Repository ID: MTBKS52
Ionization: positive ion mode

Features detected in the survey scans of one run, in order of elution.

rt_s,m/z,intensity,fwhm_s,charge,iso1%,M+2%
810,109.521,5.3e0,5,-,-,-
811,149.023,6.4e0,3,-,-,-
811,160.981,6.1e0,5,-,-,-
811,113.968,3.1e1,18,-,-,-
811,285.914,5.1e0,5,-,-,-
812,115.965,2.8e1,4,-,-,-
812,195.993,8.1e0,5,-,-,-
812,312.267,3.2e1,6,-,-,-
812,282.913,1.7e1,3,-,-,-
812,291.890,7.1e0,3,-,-,-
813,115.969,3.4e1,42,-,-,-
813,580.233,7.1e0,3,-,-,-
813,539.194,2.9e1,15,-,-,-
814,111.976,9.2e0,6,-,-,-
814,108.518,4.1e0,5,-,-,-
814,110.938,3.0e0,5,-,-,-
814,137.968,2.2e1,8,-,-,-
814,159.975,9.5e0,4,-,-,-
814,146.975,6.1e0,4,-,-,-
815,137.971,1.5e1,7,-,-,-
815,158.011,6.1e0,6,-,-,-
816,483.277,2.1e1,5,-,-,-
816,142.994,1.6e1,5,-,-,-
816,101.015,9.1e0,4,-,-,-
816,408.386,7.1e0,6,-,-,-
816,290.611,2.1e1,8,-,-,-
816,100.014,2.0e1,15,-,-,-
817,304.975,7.2e0,4,-,-,-
817,158.970,2.6e1,3,-,-,-
818,154.965,2.0e1,5,-,-,-
818,302.982,1.6e1,8,-,-,-
819,541.195,1.1e1,4,-,-,-
819,290.618,1.8e1,8,-,-,-
819,138.978,1.5e1,4,-,-,-
819,101.506,1.2e1,10,-,-,-
819,196.000,9.0e0,4,-,-,-
819,614.479,5.1e0,6,-,-,-
819,131.534,3.0e0,4,-,-,-
820,140.962,1.8e1,18,-,-,-
820,144.990,1.8e1,4,-,-,-
820,114.019,8.1e0,6,-,-,-
821,447.251,2.7e1,6,-,-,-
821,165.995,2.4e1,4,-,-,-
821,687.121,3.7e0,4,-,-,-
821,245.885,2.0e1,8,-,-,-
821,130.970,1.4e1,3,-,-,-
821,482.433,6.3e0,8,-,-,-
822,505.259,1.7e1,5,-,-,-
822,337.276,1.4e1,7,-,-,-
822,101.011,1.2e1,5,-,-,-
822,137.967,1.3e1,5,-,-,-
823,282.909,1.0e1,9,-,-,-
824,165.991,3.3e1,4,-,-,-
824,112.974,8.1e0,3,-,-,-
824,158.003,7.1e0,7,-,-,-
825,154.965,1.4e1,4,-,-,-
827,145.957,2.5e1,19,-,-,-
827,111.972,8.4e0,5,-,-,-
827,126.979,6.5e0,4,-,-,-
827,109.522,6.1e0,6,-,-,-
827,113.521,6.1e0,3,-,-,-
828,128.957,1.5e1,6,-,-,-
828,140.469,5.0e0,3,-,-,-
828,113.967,3.6e1,8,-,-,-
828,465.259,2.0e1,3,-,-,-
828,751.513,1.0e1,5,-,-,-
828,124.960,9.1e0,3,-,-,-
828,385.318,9.1e0,4,-,-,-
829,101.509,1.4e1,5,-,-,-
829,112.520,3.5e1,17,-,-,-
829,115.969,2.8e1,18,-,-,-
829,112.966,7.1e0,4,-,-,-
830,101.013,1.1e1,7,-,-,-
831,223.988,3.3e1,3,-,-,-
831,146.982,8.9e0,4,-,-,-
831,663.483,6.1e0,2,-,-,-
831,158.965,3.2e1,5,-,-,-
831,138.986,1.3e1,4,-,-,-
831,102.132,8.1e0,4,-,-,-
831,153.994,6.1e0,6,-,-,-
832,101.071,1.3e1,5,-,-,-
832,391.287,7.1e0,5,-,-,-
833,140.959,1.8e1,4,-,-,-
833,101.504,1.0e1,5,-,-,-
833,196.001,9.1e0,3,-,-,-
833,751.540,7.6e0,2,-,-,-
833,149.996,3.0e0,3,-,-,-
834,112.520,3.5e1,8,-,-,-
834,203.007,4.1e0,6,-,-,-
834,186.988,3.6e1,4,-,-,-
835,241.888,3.4e1,7,-,-,-
835,108.021,4.9e0,9,-,-,-
836,158.966,3.0e1,2,-,-,-
836,146.980,1.0e1,5,-,-,-
836,337.275,7.2e0,3,-,-,-
836,187.981,6.7e0,5,-,-,-
836,140.956,1.5e1,6,-,-,-
836,149.955,4.1e0,5,-,-,-
837,286.906,1.8e1,7,-,-,-
837,244.889,1.2e1,4,-,-,-
837,417.249,6.1e0,5,-,-,-
837,113.965,2.6e1,10,-,-,-
837,256.917,1.9e1,5,-,-,-
837,140.963,1.6e1,6,-,-,-
837,138.975,1.3e1,5,-,-,-
837,114.014,8.9e0,5,-,-,-
837,124.970,8.2e0,5,-,-,-
837,101.966,7.2e0,4,-,-,-
837,161.981,6.1e0,6,-,-,-
837,496.421,6.1e0,4,-,-,-
838,702.547,1.1e1,5,-,-,-
838,109.522,5.1e0,4,-,-,-
838,482.401,8.1e0,4,-,-,-
839,100.011,2.0e1,4,-,-,-
839,101.511,1.4e1,6,-,-,-
839,112.968,6.1e0,3,-,-,-
839,293.890,6.1e0,4,-,-,-
839,110.516,4.1e0,5,-,-,-
839,165.989,2.2e1,3,-,-,-
839,114.018,1.4e1,11,-,-,-
839,117.961,1.3e1,16,-,-,-
839,127.971,3.0e0,4,-,-,-
841,115.965,2.3e1,3,-,-,-
841,101.073,2.0e1,7,-,-,-
841,443.335,1.3e1,4,-,-,-
841,467.278,6.1e0,5,-,-,-
841,179.997,5.1e0,4,-,-,-
842,101.012,9.7e0,8,-,-,-
842,137.967,1.6e1,9,-,-,-
842,138.979,1.6e1,7,-,-,-
843,144.993,1.6e1,5,-,-,-
843,570.468,1.2e1,3,-,-,-
843,109.518,8.1e0,4,-,-,-
843,213.898,4.1e0,4,-,-,-
843,138.974,1.6e1,7,-,-,-
844,154.973,1.9e1,7,-,-,-
844,536.202,1.4e1,5,-,-,-
844,795.557,7.8e0,4,-,-,-
844,579.179,6.5e0,4,-,-,-
845,178.993,1.5e1,3,-,-,-
845,790.598,1.0e1,4,-,-,-
845,215.896,6.1e0,4,-,-,-
845,165.991,2.3e1,21,-,-,-
845,242.894,1.0e1,4,-,-,-
845,185.994,7.1e0,6,-,-,-
845,112.963,5.1e0,5,-,-,-
846,128.954,8.1e0,3,-,-,-
846,274.873,9.9e0,3,-,-,-
847,100.012,2.3e1,6,-,-,-
847,290.616,2.2e1,7,-,-,-
847,113.965,2.0e1,4,-,-,-
847,449.259,1.1e1,5,-,-,-
847,467.424,7.1e0,3,-,-,-
847,543.184,5.1e0,6,-,-,-
847,102.131,7.1e0,9,-,-,-
848,541.200,2.3e1,4,-,-,-
848,537.189,2.1e1,8,-,-,-
848,540.199,1.6e1,8,-,-,-
848,156.994,8.1e0,4,-,-,-
848,158.968,3.1e1,15,-,-,-
848,115.968,2.8e1,10,-,-,-
848,145.960,2.8e1,3,-,-,-
849,256.918,1.4e1,3,-,-,-
849,101.507,1.1e1,7,-,-,-
849,100.957,8.3e0,5,-,-,-
849,542.190,7.1e0,4,-,-,-
849,454.430,4.1e0,3,-,-,-
849,536.187,1.5e1,4,-,-,-
849,685.110,8.1e0,5,-,-,-
849,110.522,6.1e0,8,-,-,-
850,746.592,6.8e0,4,-,-,-
850,169.983,6.1e0,4,-,-,-
850,100.014,2.3e1,6,-,-,-
850,101.076,1.8e1,6,-,-,-
850,444.343,3.0e0,4,-,-,-
851,532.403,3.1e0,4,-,-,-
852,113.969,1.6e1,5,-,-,-
852,702.542,1.3e1,5,-,-,-
852,536.518,5.1e0,5,-,-,-
852,113.518,4.1e0,5,-,-,-
853,241.888,3.4e1,14,-,-,-
853,537.198,2.0e1,5,-,-,-
853,632.618,5.1e0,6,-,-,-
854,137.970,1.3e1,5,-,-,-
854,161.972,7.1e0,3,-,-,-
854,554.478,7.1e0,5,-,-,-
854,115.966,2.0e1,4,-,-,-
854,641.120,1.2e1,5,-,-,-
854,128.955,1.0e1,5,-,-,-
854,101.011,1.0e1,10,-,-,-
854,196.002,6.9e0,8,-,-,-
854,160.987,6.3e0,6,-,-,-
854,562.539,4.1e0,6,-,-,-
855,101.510,1.4e1,4,-,-,-
855,224.995,7.1e0,5,-,-,-
855,272.886,6.8e0,5,-,-,-
855,526.444,1.3e1,5,-,-,-
855,100.962,1.3e1,5,-,-,-
855,102.129,9.4e0,5,-,-,-
856,256.917,1.6e1,3,-,-,-
